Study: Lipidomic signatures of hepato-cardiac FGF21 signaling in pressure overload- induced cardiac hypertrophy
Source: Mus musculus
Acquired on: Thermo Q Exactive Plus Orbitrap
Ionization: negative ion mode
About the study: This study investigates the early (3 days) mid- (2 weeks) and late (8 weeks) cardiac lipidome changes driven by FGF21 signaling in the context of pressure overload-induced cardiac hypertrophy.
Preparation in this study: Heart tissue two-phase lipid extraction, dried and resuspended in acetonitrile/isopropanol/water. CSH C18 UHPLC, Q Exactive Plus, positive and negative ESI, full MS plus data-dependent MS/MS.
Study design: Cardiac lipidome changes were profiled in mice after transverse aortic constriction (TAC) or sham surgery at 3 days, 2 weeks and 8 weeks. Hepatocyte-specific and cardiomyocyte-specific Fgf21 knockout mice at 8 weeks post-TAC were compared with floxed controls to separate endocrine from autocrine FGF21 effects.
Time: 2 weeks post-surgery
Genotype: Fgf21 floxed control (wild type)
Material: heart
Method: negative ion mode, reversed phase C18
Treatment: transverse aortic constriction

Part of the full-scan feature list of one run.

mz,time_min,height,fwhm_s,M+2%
218.988,12.79,1.5e5,154,-
401.881,12.79,1.5e5,22,-
200.997,12.79,1.3e5,248,-
238.995,12.79,8.6e4,107,-
347.014,12.79,7.3e4,143,-
183.855,12.79,7.0e4,28,-
349.817,12.80,9.4e4,26,-
219.832,12.80,8.3e4,30,-
244.985,12.80,7.3e4,144,-
198.864,12.82,3.0e5,28,-
322.798,12.82,8.5e4,27,-
227.907,12.83,7.9e4,19,-
925.491,12.83,6.6e4,12,-
199.850,12.84,3.0e5,29,-
405.017,12.84,1.2e5,112,-
289.012,12.84,7.5e4,149,-
202.856,12.85,1.6e5,24,-
256.906,12.85,9.6e4,25,-
245.004,12.85,8.0e4,12,-
190.993,12.85,7.1e4,150,-
212.997,12.86,1.0e5,7,-
161.912,12.86,7.4e4,32,-
243.953,12.87,9.4e4,32,-
800.627,12.90,2.6e5,11,-
259.901,12.90,2.0e5,32,-
209.004,12.90,1.2e5,148,-
748.542,12.90,6.9e4,10,-
265.011,12.91,1.1e5,169,-
397.031,12.91,7.8e4,64,-
194.988,12.92,1.0e5,94,-
626.529,12.92,9.2e4,10,-
914.605,12.93,1.4e5,12,-
704.546,12.93,1.4e5,10,-
212.997,12.94,1.1e5,7,-
187.106,12.94,7.9e4,149,-
545.043,12.94,6.7e4,13,-
662.574,12.95,1.0e5,8,-
389.006,12.95,8.3e4,33,-
240.990,12.95,7.6e4,150,-
358.995,12.96,8.8e4,73,-
365.005,12.96,7.4e4,33,-
339.009,12.97,1.0e5,65,-
336.994,12.97,7.3e4,75,-
300.992,12.99,1.1e5,101,-
625.050,12.99,7.1e4,52,-
387.027,13.00,1.3e5,100,-
230.988,13.00,9.5e4,22,-
537.018,13.00,8.0e4,172,-
220.984,13.00,7.7e4,244,-
421.012,13.00,7.5e4,158,-
601.031,13.00,7.4e4,46,-
563.034,13.00,7.3e4,94,-
691.042,13.00,6.9e4,8,-
397.011,13.00,6.8e4,89,-
812.582,13.01,2.9e5,7,-
714.545,13.01,2.1e5,10,-
487.021,13.01,1.1e5,160,-
501.036,13.01,1.1e5,20,-
883.456,13.01,9.2e4,7,-
647.053,13.01,7.5e4,37,-
657.057,13.01,6.9e4,28,-
467.014,13.01,6.7e4,92,-
473.005,13.01,6.6e4,143,-
782.572,13.02,1.8e5,7,-
812.543,13.02,1.6e5,8,-
1490.117,13.02,1.4e5,5,-
247.000,13.02,1.3e5,151,-
371.015,13.02,9.5e4,151,-
264.991,13.02,8.5e4,159,-
503.016,13.02,7.9e4,74,-
193.086,13.02,7.2e4,59,-
449.024,13.02,7.1e4,164,-
892.487,13.04,2.3e5,8,-
156.894,13.04,8.8e4,179,-
245.004,13.04,8.4e4,7,-
890.630,13.05,1.1e5,8,-
517.031,13.05,7.3e4,82,-
760.565,13.06,1.6e5,7,-
866.593,13.06,9.4e4,18,-
236.995,13.06,6.7e4,146,-
473.283,13.08,2.1e5,20,-
896.640,13.08,1.4e5,6,-
804.593,13.09,1.1e5,7,-
451.039,13.09,9.4e4,88,-
868.609,13.09,9.2e4,25,-
431.033,13.09,6.6e4,90,-
653.548,13.11,3.0e5,5,-
1355.842,13.11,2.1e5,4,-
834.636,13.11,1.7e5,7,-
920.640,13.11,1.7e5,6,-
943.501,13.11,1.5e5,5,-
276.991,13.11,8.8e4,14,-
495.029,13.11,8.2e4,17,-
158.892,13.11,6.8e4,10,-
559.022,13.11,6.7e4,56,-
471.009,13.11,6.6e4,64,-
931.623,13.13,2.9e5,6,28
966.575,13.13,2.9e5,7,23
774.545,13.13,2.3e5,21,-
757.627,13.13,2.1e5,5,-
757.614,13.13,2.0e5,8,-
807.617,13.13,1.9e5,6,-
965.576,13.13,1.9e5,6,-
766.540,13.13,1.8e5,23,-
842.593,13.13,1.6e5,13,-
626.548,13.13,1.6e5,15,-
677.546,13.13,1.0e5,11,-
245.004,13.13,8.4e4,13,-
435.028,13.13,7.4e4,155,-
724.539,13.14,2.7e5,15,-
1155.803,13.16,2.2e5,3,-
854.592,13.16,1.5e5,26,-
870.497,13.16,1.4e5,13,-
919.502,13.16,1.3e5,8,-
230.988,13.16,8.2e4,18,-
164.996,13.16,6.9e4,162,-
387.010,13.16,6.8e4,5,-
754.577,13.17,3.1e5,5,-
790.598,13.17,2.9e5,7,-
850.561,13.17,2.2e5,25,-
911.660,13.17,8.8e4,4,-
862.634,13.17,6.6e4,11,-
790.541,13.18,3.6e5,31,-
834.531,13.18,1.3e5,30,-
767.544,13.18,8.2e4,23,-
750.545,13.18,7.3e4,14,-
878.593,13.19,3.1e5,26,-
469.030,13.19,1.1e5,111,-
868.644,13.19,9.2e4,9,-
736.566,13.19,8.0e4,9,-
565.012,13.19,7.1e4,157,-
505.012,13.19,7.1e4,159,-
904.609,13.19,6.6e4,5,-
429.018,13.19,6.6e4,8,-
816.613,13.21,3.3e5,8,-
220.887,13.21,1.0e5,7,-
527.035,13.21,8.0e4,46,-
403.021,13.21,7.2e4,165,-
869.676,13.22,2.9e5,5,-
681.526,13.22,1.7e5,3,-
766.577,13.22,1.6e5,5,-
977.520,13.22,9.2e4,4,-
505.333,13.22,6.8e4,14,-
688.589,13.23,2.5e5,4,-
928.518,13.23,2.2e5,4,-
481.333,13.23,2.2e5,12,-
908.640,13.23,1.8e5,7,-
385.011,13.23,6.8e4,17,-
215.092,13.23,6.5e4,7,-
870.563,13.24,3.0e5,6,-
1263.831,13.24,2.2e5,3,-
900.509,13.24,1.6e5,3,-
415.022,13.24,1.1e5,162,-
725.542,13.24,8.5e4,15,-
747.518,13.24,8.3e4,17,-
577.032,13.24,7.5e4,125,-
641.045,13.24,7.5e4,33,-
459.328,13.24,7.5e4,29,-
381.020,13.24,6.8e4,24,-
808.586,13.25,3.5e5,4,-
950.507,13.25,3.3e5,6,-
879.597,13.25,1.8e5,25,-
992.591,13.25,1.2e5,9,-
595.023,13.25,9.0e4,15,-
367.004,13.25,9.0e4,38,-
991.591,13.25,8.2e4,6,-
927.505,13.25,7.6e4,6,-
591.048,13.25,7.5e4,33,-
312.992,13.25,6.7e4,35,-
957.638,13.27,1.2e5,11,-
783.629,13.27,1.1e5,4,-
395.015,13.27,9.0e4,290,-
413.006,13.27,8.0e4,16,-
431.016,13.27,7.9e4,33,-
169.086,13.27,7.9e4,61,-
317.006,13.27,7.7e4,16,-
634.562,13.27,7.1e4,7,-
692.545,13.29,2.6e5,3,-
614.529,13.29,2.5e5,3,-
1178.780,13.29,2.1e5,4,-
1212.755,13.29,8.9e4,10,-
860.650,13.29,8.4e4,7,-
742.541,13.29,7.6e4,21,-
413.026,13.29,7.5e4,94,-
541.031,13.29,7.4e4,61,-
869.612,13.29,7.2e4,10,-
833.632,13.29,7.1e4,9,-
612.558,13.30,2.8e5,4,-
910.656,13.30,1.9e5,12,-
673.574,13.31,1.9e5,5,-
803.629,13.31,1.2e5,15,-
724.572,13.31,1.0e5,4,-
341.858,13.31,8.2e4,9,-
896.641,13.31,7.2e4,4,-
732.556,13.33,3.1e5,4,-
258.901,13.33,2.9e5,8,-
775.585,13.33,1.2e5,9,-
198.864,13.33,9.7e4,7,-
417.017,13.33,8.2e4,8,-
259.901,13.33,8.0e4,12,-
215.845,13.33,8.0e4,5,-
880.606,13.33,7.7e4,30,-
230.988,13.33,7.7e4,8,-
856.608,13.33,7.2e4,20,-
712.566,13.34,3.4e5,6,-
212.910,13.34,2.2e5,10,-
802.471,13.34,1.2e5,4,-
851.475,13.34,1.1e5,4,-
742.578,13.34,1.0e5,3,-
205.009,13.34,7.1e4,7,-
201.858,13.36,1.9e5,13,-
357.000,13.36,1.0e5,220,-
399.010,13.36,6.6e4,19,-
953.522,13.37,1.2e5,7,-
676.589,13.38,3.2e5,4,-
218.988,13.38,1.4e5,15,-
708.616,13.38,9.5e4,4,-
212.997,13.38,9.1e4,30,-
898.656,13.38,7.6e4,3,-
868.645,13.40,3.5e5,5,-
960.646,13.40,2.9e5,3,-
828.486,13.40,2.4e5,7,-
894.661,13.40,2.3e5,5,-
877.490,13.40,2.1e5,6,-
640.545,13.40,2.0e5,3,-
718.562,13.40,2.0e5,4,-
876.492,13.40,9.9e4,5,-
248.999,13.40,7.0e4,15,-
693.038,13.40,6.6e4,7,-
796.587,13.41,3.2e5,5,-
819.661,13.41,3.2e5,4,-
774.582,13.41,2.3e5,5,-
507.028,13.41,7.1e4,14,-
960.671,13.42,3.2e5,5,-
927.506,13.42,2.2e5,7,-
762.603,13.42,1.8e5,5,-
1016.727,13.42,1.6e5,4,-
633.558,13.42,1.5e5,19,-
422.328,13.42,7.7e4,8,-
289.012,13.42,7.5e4,95,-
561.019,13.42,6.7e4,8,-
1005.607,13.44,2.8e5,6,-
874.665,13.44,2.8e5,4,-
925.663,13.44,2.6e5,4,-
788.618,13.44,9.3e4,9,-
217.009,13.44,7.4e4,31,-
195.007,13.44,6.7e4,76,-
808.587,13.46,3.2e5,4,-
990.711,13.46,2.9e5,4,-
822.604,13.46,2.8e5,5,-
904.516,13.46,2.3e5,6,-
830.610,13.46,1.7e5,5,-
870.659,13.46,1.0e5,15,-
746.514,13.46,8.2e4,30,-
979.592,13.48,3.5e5,6,-
816.593,13.48,2.9e5,4,-
784.588,13.48,1.9e5,13,-
885.610,13.48,9.7e4,5,-
863.687,13.49,3.1e5,5,-
547.022,13.49,9.3e4,85,-
665.044,13.49,8.3e4,151,-
245.004,13.49,7.8e4,16,-
844.644,13.51,3.2e5,8,-
625.031,13.51,7.4e4,3,-
385.011,13.51,6.8e4,7,-
383.016,13.52,1.2e5,25,-
918.624,13.52,1.1e5,7,-
629.025,13.52,7.9e4,6,-
413.006,13.52,7.2e4,88,-
830.502,13.52,6.7e4,6,-
1187.752,13.53,2.7e5,10,30
686.577,13.53,1.6e5,3,-
974.616,13.53,1.4e5,8,-
929.521,13.53,1.2e5,4,-
1009.570,13.53,1.0e5,6,-
363.009,13.53,7.5e4,19,-
467.014,13.53,7.1e4,25,-
559.022,13.53,6.8e4,22,-
587.015,13.53,6.6e4,9,-
850.611,13.54,1.0e5,8,-
928.628,13.54,8.9e4,5,-
399.010,13.54,6.9e4,40,-
531.027,13.54,6.9e4,28,-
854.503,13.55,2.5e5,4,-
883.692,13.55,2.4e5,5,-
903.507,13.55,2.2e5,5,-
842.608,13.55,9.2e4,3,-
1008.571,13.55,8.0e4,6,-
877.629,13.55,7.1e4,6,-
816.593,13.57,3.5e5,4,-
769.624,13.57,2.5e5,4,-
902.507,13.57,7.8e4,4,-
369.036,13.58,8.9e4,53,-
792.593,13.58,8.6e4,4,-
533.042,13.58,8.0e4,99,-
743.608,13.59,2.6e5,4,-
200.939,13.59,1.1e5,88,-
798.658,13.59,9.0e4,6,-
1213.767,13.59,8.8e4,9,-
615.046,13.59,7.9e4,27,-
971.654,13.60,2.3e5,9,-
870.624,13.60,1.8e5,17,-
936.671,13.60,1.8e5,6,-
875.669,13.60,9.5e4,5,-
477.018,13.60,8.0e4,167,-
301.012,13.60,7.9e4,13,-
643.041,13.60,7.0e4,81,-
305.003,13.60,6.6e4,6,-
218.988,13.62,1.8e5,78,-
337.030,13.62,1.2e5,56,-
303.008,13.62,9.2e4,85,-
298.996,13.62,8.3e4,74,-
605.044,13.62,7.2e4,19,-
750.582,13.62,6.5e4,14,-
592.569,13.63,3.1e5,4,-
692.493,13.63,3.0e5,4,-
832.610,13.63,2.9e5,16,-
750.557,13.63,2.8e5,4,-
782.609,13.63,2.3e5,4,-
910.656,13.63,2.2e5,6,-
170.986,13.63,1.5e5,64,-
152.996,13.63,1.3e5,37,-
222.999,13.63,1.2e5,19,-
437.023,13.63,1.1e5,219,-
401.043,13.63,9.4e4,24,-
212.997,13.63,8.9e4,17,-
320.998,13.63,8.3e4,52,-
592.559,13.63,8.1e4,4,-
185.002,13.63,7.8e4,219,-
173.044,13.63,7.7e4,28,-
245.004,13.63,7.4e4,9,-
224.998,13.63,6.9e4,13,-
547.058,13.63,6.7e4,23,-
830.609,13.65,1.5e5,5,-
894.624,13.65,1.1e5,12,-
391.002,13.65,1.0e5,61,-
276.992,13.65,9.2e4,34,-
332.999,13.65,8.9e4,166,-
349.013,13.65,8.8e4,10,-
284.997,13.65,8.2e4,26,-
545.026,13.65,7.3e4,17,-
483.046,13.65,7.1e4,102,-
575.053,13.65,6.8e4,46,-
871.664,13.66,2.8e5,4,-
921.517,13.66,2.4e5,5,-
258.901,13.66,2.2e5,10,-
670.600,13.66,2.0e5,5,-
1072.739,13.66,2.0e5,4,-
872.513,13.66,2.0e5,5,-
201.858,13.66,1.7e5,9,-
840.574,13.66,1.4e5,5,-
716.561,13.66,1.3e5,4,-
920.519,13.66,1.2e5,4,-
567.028,13.66,7.6e4,40,-
281.006,13.66,7.5e4,10,-
726.582,13.68,2.7e5,9,-
271.001,13.68,9.3e4,21,-
230.988,13.68,8.6e4,36,-
198.864,13.68,7.8e4,8,-
367.021,13.68,7.7e4,80,-
818.630,13.70,3.3e5,4,-
742.577,13.70,1.8e5,7,-
682.600,13.70,1.6e5,7,-
202.993,13.70,1.0e5,64,-
1099.758,13.70,9.1e4,5,-
515.052,13.70,8.8e4,57,-
435.028,13.70,6.8e4,79,-
473.005,13.70,6.7e4,83,-
871.627,13.71,1.1e5,19,-
358.996,13.71,9.2e4,87,-
268.986,13.71,9.1e4,46,-
459.028,13.71,7.3e4,45,-
509.024,13.71,6.9e4,27,-
656.557,13.73,3.2e5,4,-
686.577,13.73,3.1e5,3,-
618.585,13.73,2.0e5,3,-
365.025,13.73,9.2e4,19,-
776.573,13.74,1.7e5,4,-
874.634,13.74,8.7e4,3,-
539.035,13.74,8.5e4,47,-
223.019,13.74,8.0e4,47,-
453.018,13.74,7.6e4,66,-
348.994,13.74,7.1e4,15,-
220.887,13.75,2.5e5,4,-
807.612,13.75,2.1e5,5,-
222.884,13.75,1.7e5,4,-
792.593,13.75,1.6e5,3,-
186.998,13.75,1.5e5,61,-
449.024,13.75,9.1e4,56,-
244.985,13.75,8.0e4,22,-
417.017,13.75,7.7e4,89,-
629.062,13.75,6.6e4,26,-
907.695,13.77,2.9e5,6,-
1004.727,13.77,1.9e5,4,-
727.585,13.77,1.1e5,5,-
431.033,13.77,6.6e4,15,-
1048.739,13.78,1.6e5,6,-
207.004,13.78,7.1e4,62,-
245.004,13.79,8.1e4,3,-
862.666,13.81,3.4e5,6,22
